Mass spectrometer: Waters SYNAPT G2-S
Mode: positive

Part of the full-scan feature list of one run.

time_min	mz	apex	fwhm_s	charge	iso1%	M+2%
0.12	511.3118	2.2e3	9	-	-	-
0.14	337.2067	2.3e3	9	-	-	-
0.16	510.8905	2.0e3	7	-	-	-
0.16	421.2667	1.9e3	8	-	-	-
0.17	517.3696	2.6e3	8	-	-	-
0.17	492.8620	2.2e3	6	-	-	-
0.24	539.3956	6.8e3	13	-	-	-
0.24	552.5055	2.9e3	10	-	-	-
0.24	425.3738	2.8e3	7	-	-	-
0.26	515.4124	7.3e4	7	-	-	-
0.26	607.5648	2.2e4	7	1	44	-
0.26	579.5339	1.9e4	7	1	41	-
0.26	532.4386	9.2e3	12	1	40	-
0.26	517.4161	7.8e3	4	-	-	-
0.26	647.4584	6.9e3	5	-	-	-
0.26	329.2143	3.7e3	7	-	-	-
0.29	698.3100	6.0e3	4	-	-	-
0.29	989.6441	5.2e3	8	-	-	-
0.29	409.3289	4.2e3	9	-	-	-
0.36	694.6318	1.2e4	12	1	45	-
0.36	312.1703	1.0e4	11	-	-	-
0.36	457.0975	1.0e4	8	-	-	-
0.36	366.2096	8.2e3	10	-	-	-
0.36	307.1361	8.0e3	14	-	-	-
0.36	146.9749	7.3e3	15	-	-	-
0.36	356.1908	7.1e3	15	-	-	-
0.36	453.7824	6.9e3	12	-	-	-
0.36	313.1685	6.1e3	15	-	-	-
0.36	371.2258	6.0e3	23	-	-	-
0.36	410.7883	4.6e3	6	-	-	-
0.36	74.9534	4.4e3	8	-	-	-
0.38	459.2404	3.9e5	10	1	25	19
0.38	246.8630	1.9e5	8	1	8	14
0.38	113.9644	1.5e5	13	1	5	3
0.38	97.9695	9.4e4	13	1	5	-
0.38	393.1363	9.0e4	9	1	23	13
0.38	477.2525	8.3e4	23	1	29	9
0.38	507.1763	7.3e4	8	1	36	29
0.38	380.2248	6.9e4	9	1	24	12
0.38	352.1937	6.9e4	11	1	22	14
0.38	337.1828	6.4e4	11	1	38	-
0.38	413.2350	5.7e4	10	1	27	-
0.38	559.1652	5.5e4	8	1	34	26
0.38	553.1813	5.3e4	9	1	42	17
0.38	339.1979	5.1e4	9	1	23	-
0.38	675.3251	4.5e4	43	1	51	19
0.38	118.9797	4.5e4	14	-	-	-
0.38	550.6281	4.3e4	13	1	40	-
0.38	385.2039	4.1e4	10	1	32	21
0.38	116.9726	4.1e4	13	-	-	-
0.38	531.1337	3.7e4	8	1	33	25
0.38	519.2401	3.6e4	8	1	35	20
0.38	72.9376	3.4e4	14	-	-	-
0.38	264.8734	3.3e4	8	-	-	-
0.38	666.6023	3.1e4	12	1	50	-
0.38	669.4732	3.0e4	10	1	43	26
0.38	88.9691	3.0e4	14	-	-	-
0.38	458.2344	2.8e4	23	-	-	-
0.38	463.2376	2.7e4	13	1	28	23
0.38	98.9621	2.5e4	10	-	-	-
0.38	457.2452	2.4e4	13	-	-	-
0.38	640.5862	2.3e4	10	1	43	-
0.38	244.8677	2.3e4	8	-	-	-
0.38	263.9020	2.3e4	10	-	-	-
0.38	522.5970	2.2e4	12	1	42	-
0.38	706.3411	2.2e4	7	2	87	-
0.38	430.2026	1.9e4	15	-	-	-
0.38	771.5431	1.9e4	10	1	48	39
0.38	697.5053	1.8e4	9	1	43	-
0.38	393.2193	1.8e4	14	1	34	46
0.38	429.2141	1.7e4	13	-	-	-
0.38	421.2515	1.7e4	10	-	-	-
0.38	218.8681	1.7e4	9	-	-	-
0.38	615.3372	1.6e4	9	1	40	42
0.38	437.1946	1.6e4	16	1	35	-
0.38	118.9682	1.6e4	14	-	-	-
0.38	408.7882	1.6e4	9	-	-	-
0.38	413.1991	1.6e4	13	-	-	-
0.38	378.2093	1.5e4	14	-	-	-
0.38	893.5463	1.5e4	26	1	65	-
0.38	86.9535	1.5e4	14	-	-	-
0.38	441.2297	1.4e4	10	-	-	-
0.38	232.8842	1.4e4	9	-	-	-
0.38	668.6162	1.4e4	11	1	42	-
0.38	318.7927	1.4e4	8	-	-	-
0.38	130.9881	1.3e4	13	-	-	-
0.38	692.6177	1.3e4	11	-	-	-
0.38	737.2295	1.3e4	10	1	37	-
0.38	398.2346	1.3e4	13	-	-	-
0.38	290.8893	1.3e4	11	-	-	-
0.38	287.8896	1.3e4	8	-	-	-
0.38	526.1553	1.2e4	7	-	-	-
0.38	454.1706	1.1e4	16	-	-	-
0.38	363.7908	1.1e4	9	-	-	-
0.38	357.2087	1.1e4	11	-	-	-
0.38	558.1602	1.1e4	8	-	-	-
0.38	433.2462	1.1e4	10	2	50	-
0.38	638.5716	1.1e4	11	-	-	-
0.38	399.2196	1.1e4	9	-	-	-
0.38	310.1546	1.1e4	15	-	-	-
0.38	498.1241	1.1e4	8	-	-	-
0.38	100.9575	1.1e4	13	-	-	-
0.38	715.4788	1.1e4	9	1	49	-
0.38	202.8730	1.0e4	7	-	-	-
0.38	244.2641	9.9e3	10	-	-	-
0.38	250.8594	9.8e3	8	-	-	-
0.38	445.2267	9.7e3	11	-	-	-
0.38	515.1621	9.1e3	7	-	-	-
0.38	336.1700	8.8e3	14	-	-	-
0.38	201.8655	8.7e3	14	-	-	-
0.38	557.1704	8.7e3	8	-	-	-
0.38	612.5560	8.6e3	11	-	-	-
0.38	485.1290	8.3e3	6	-	-	-
0.38	667.4595	8.2e3	13	-	-	-
0.38	505.2786	8.1e3	17	-	-	-
0.38	282.8839	8.0e3	7	-	-	-
0.38	453.5501	8.0e3	9	-	-	-
0.38	493.2520	7.6e3	14	-	-	-
0.38	364.8348	7.5e3	6	-	-	-
0.38	529.1399	7.3e3	6	-	-	-
0.38	102.9484	7.3e3	14	-	-	-
0.38	391.1410	7.2e3	8	-	-	-
0.38	172.8627	7.2e3	8	-	-	-
0.38	114.9572	7.0e3	13	-	-	-
0.38	530.1270	7.0e3	8	-	-	-
0.38	537.2093	6.8e3	20	-	-	-
0.38	487.2719	6.8e3	15	-	-	-
0.38	132.9828	6.7e3	13	-	-	-
0.38	599.3231	6.6e3	6	-	-	-
0.38	626.5708	6.5e3	8	-	-	-
0.38	419.2302	6.5e3	7	-	-	-
0.38	613.4089	6.4e3	15	-	-	-
0.38	799.6057	6.2e3	47	-	-	-
0.38	481.2208	6.1e3	19	-	-	-
0.38	236.8788	6.0e3	7	-	-	-
0.38	639.4261	6.0e3	12	-	-	-
0.38	192.9802	6.0e3	20	-	-	-
0.38	343.1931	5.9e3	11	-	-	-
0.38	664.5866	5.8e3	9	-	-	-
0.38	283.1354	5.8e3	11	-	-	-
0.38	576.1666	5.8e3	5	-	-	-
0.38	571.2930	5.6e3	6	-	-	-
0.38	654.6021	5.6e3	9	-	-	-
0.38	516.1372	5.6e3	7	-	-	-
0.38	250.8940	5.6e3	7	-	-	-
0.38	655.4585	5.6e3	17	-	-	-
0.38	139.9640	5.5e3	15	-	-	-
0.38	463.1723	5.5e3	16	-	-	-
0.38	277.8812	5.5e3	7	-	-	-
0.38	95.0862	5.4e3	24	-	-	-
0.38	249.8865	5.2e3	10	-	-	-
0.38	109.1020	4.3e3	29	-	-	-
0.40	453.2572	6.0e6	16	1	32	8
0.40	431.2093	2.5e5	13	1	25	21
0.40	341.3057	2.2e5	33	1	22	3
0.40	127.9801	1.3e5	13	1	7	8
0.40	145.9906	9.9e4	15	1	8	-
0.40	905.5058	9.0e4	12	1	70	32
0.40	141.9593	8.7e4	14	1	7	6
0.40	331.2092	8.1e4	15	1	29	8
0.40	315.1934	6.2e4	14	1	22	-
0.40	637.3053	3.1e4	28	1	38	-
0.40	1005.4302	3.0e4	12	1	72	53
0.40	299.2952	2.8e4	33	-	-	-
0.40	743.5109	2.4e4	9	1	54	28
0.40	279.1129	2.3e4	14	1	25	-
0.40	415.2119	2.3e4	14	1	35	-
0.40	454.2309	2.3e4	13	-	-	-
0.40	271.2637	2.1e4	21	-	-	-
0.40	107.0498	2.0e4	14	-	-	-
0.40	959.4248	1.9e4	9	1	74	46
0.40	435.2058	1.8e4	13	-	-	-
0.40	267.2690	1.8e4	30	-	-	-
0.40	409.1946	1.7e4	16	-	-	-
0.40	372.2600	1.6e4	12	2	45	-
0.40	641.4432	1.6e4	13	1	44	-
0.40	386.2756	1.5e4	12	2	54	-
0.40	451.2416	1.4e4	14	-	-	-
0.40	139.9886	1.2e4	13	-	-	-
0.40	427.2051	1.2e4	17	1	46	-
0.40	410.1996	1.1e4	16	-	-	-
0.40	543.1926	9.7e3	14	-	-	-
0.40	696.5058	9.6e3	17	-	-	-
0.40	403.1782	8.8e3	10	-	-	-
0.40	291.1957	8.7e3	11	-	-	-
0.40	111.9691	8.6e3	13	-	-	-
0.40	480.2175	8.4e3	6	-	-	-
0.40	511.1737	8.3e3	8	-	-	-
0.40	695.4912	8.3e3	10	-	-	-
0.40	281.9124	8.0e3	10	-	-	-
0.40	125.9851	7.9e3	16	-	-	-
0.40	130.9666	7.6e3	14	-	-	-
0.40	377.1638	7.4e3	14	-	-	-
0.40	654.3318	7.3e3	32	-	-	-
0.40	668.4651	7.1e3	13	-	-	-
0.40	288.2900	7.1e3	10	-	-	-
0.40	299.1038	7.1e3	10	-	-	-
0.40	181.0659	7.0e3	10	-	-	-
0.40	277.1802	6.4e3	10	-	-	-
0.40	387.2758	6.4e3	16	-	-	-
